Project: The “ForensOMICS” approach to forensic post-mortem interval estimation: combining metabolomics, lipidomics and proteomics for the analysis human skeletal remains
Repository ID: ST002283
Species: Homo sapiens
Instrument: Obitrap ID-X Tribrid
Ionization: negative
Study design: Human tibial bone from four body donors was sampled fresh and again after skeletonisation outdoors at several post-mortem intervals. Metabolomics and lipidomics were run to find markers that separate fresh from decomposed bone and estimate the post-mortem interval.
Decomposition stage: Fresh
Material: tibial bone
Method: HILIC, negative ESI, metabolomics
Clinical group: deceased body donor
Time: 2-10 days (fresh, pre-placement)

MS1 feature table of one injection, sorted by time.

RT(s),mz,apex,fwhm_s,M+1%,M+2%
437,637.514,4.3e4,6,-,-
438,712.480,1.3e5,5,41,-
438,844.413,5.2e4,13,-,-
438,608.319,3.4e4,25,-,-
438,683.543,3.3e4,7,-,-
438,863.614,2.9e4,4,-,-
438,666.490,8.0e4,5,39,-
438,552.497,6.4e4,6,36,-
438,831.581,4.5e4,5,-,-
438,747.426,3.1e4,17,-,-
438,758.574,3.0e4,6,-,-
439,788.578,8.2e4,6,56,-
440,919.686,9.7e4,17,65,-
440,809.612,5.5e4,7,76,-
441,681.528,6.5e4,6,50,-
441,977.683,1.2e5,11,-,-
441,412.121,5.5e4,29,-,-
441,441.279,3.6e4,13,-,-
441,491.248,3.3e4,16,-,-
442,934.644,1.3e5,5,-,-
442,482.331,9.9e4,30,-,-
442,584.479,5.9e4,5,-,-
442,755.564,5.2e4,5,50,-
442,889.631,4.5e4,7,-,-
442,491.315,4.3e4,73,-,-
442,1123.684,3.7e4,12,-,-
442,708.485,3.6e4,3,54,-
442,845.414,3.4e4,15,-,-
442,886.459,3.1e4,13,-,-
442,920.599,3.0e4,12,-,-
442,865.586,1.4e5,6,58,21
442,1055.697,1.1e5,8,68,41
442,1004.701,8.6e4,12,-,-
442,650.367,6.0e4,38,-,-
442,814.594,5.3e4,5,63,-
442,1023.767,4.9e4,22,65,-
442,611.498,4.1e4,4,-,-
442,777.547,3.0e4,5,-,-
443,978.685,1.2e5,11,-,-
443,1049.782,1.1e5,19,72,-
443,726.384,9.8e4,33,-,-
443,914.531,8.2e4,5,48,-
443,563.429,6.2e4,5,36,-
443,1101.687,4.6e4,10,52,43
443,913.676,4.4e4,17,-,-
443,982.518,4.0e4,5,-,-
444,698.511,4.4e4,5,-,-
444,908.513,3.1e4,7,-,-
444,887.620,1.2e5,6,65,-
445,768.529,3.6e4,7,-,-
445,783.571,3.5e4,6,-,-
445,913.634,3.9e4,7,81,-
445,831.560,3.6e4,10,-,-
445,422.300,3.0e4,7,-,-
446,969.526,4.6e4,6,52,-
446,1109.513,4.4e4,6,61,-
446,791.404,3.3e4,4,-,-
446,1037.513,3.2e4,5,-,-
447,905.551,1.5e5,6,54,19
447,451.309,1.5e5,221,31,-
447,833.553,1.3e5,6,51,31
447,781.579,1.3e5,6,-,-
447,827.559,1.1e5,6,52,-
447,973.538,1.0e5,6,60,18
447,1041.525,7.6e4,6,48,-
447,792.584,7.1e4,5,67,-
447,803.562,6.6e4,6,-,-
447,837.642,5.4e4,4,54,-
447,612.389,4.2e4,17,-,-
447,690.390,4.0e4,45,-,-
447,421.278,3.9e4,29,-,-
447,655.361,3.8e4,16,-,-
447,895.546,3.4e4,6,-,-
447,1047.542,9.4e4,6,47,-
447,901.540,8.5e4,6,51,33
447,794.545,6.3e4,7,62,-
447,934.529,3.6e4,7,58,-
447,859.554,2.9e4,3,-,-
448,946.702,1.3e5,25,-,-
448,517.298,6.3e4,30,-,-
448,1115.531,5.6e4,6,-,-
448,1008.533,4.3e4,6,-,-
448,860.569,4.2e4,6,-,-
448,917.666,3.9e4,22,-,-
448,1011.763,3.7e4,16,-,-
449,854.588,1.4e5,5,58,-
449,940.546,9.6e4,6,45,-
449,531.370,6.8e4,73,-,-
449,535.383,5.3e4,17,53,-
449,863.657,4.6e4,8,53,-
449,781.544,4.8e4,5,54,-
449,783.577,4.5e4,22,-,-
449,583.213,3.4e4,36,-,-
450,484.328,3.3e4,32,-,-
450,681.529,1.0e5,5,36,-
450,509.374,8.3e4,5,35,-
450,951.693,8.1e4,6,62,-
450,933.700,7.6e4,5,48,-
450,697.408,5.4e4,33,-,-
450,941.706,4.9e4,8,50,-
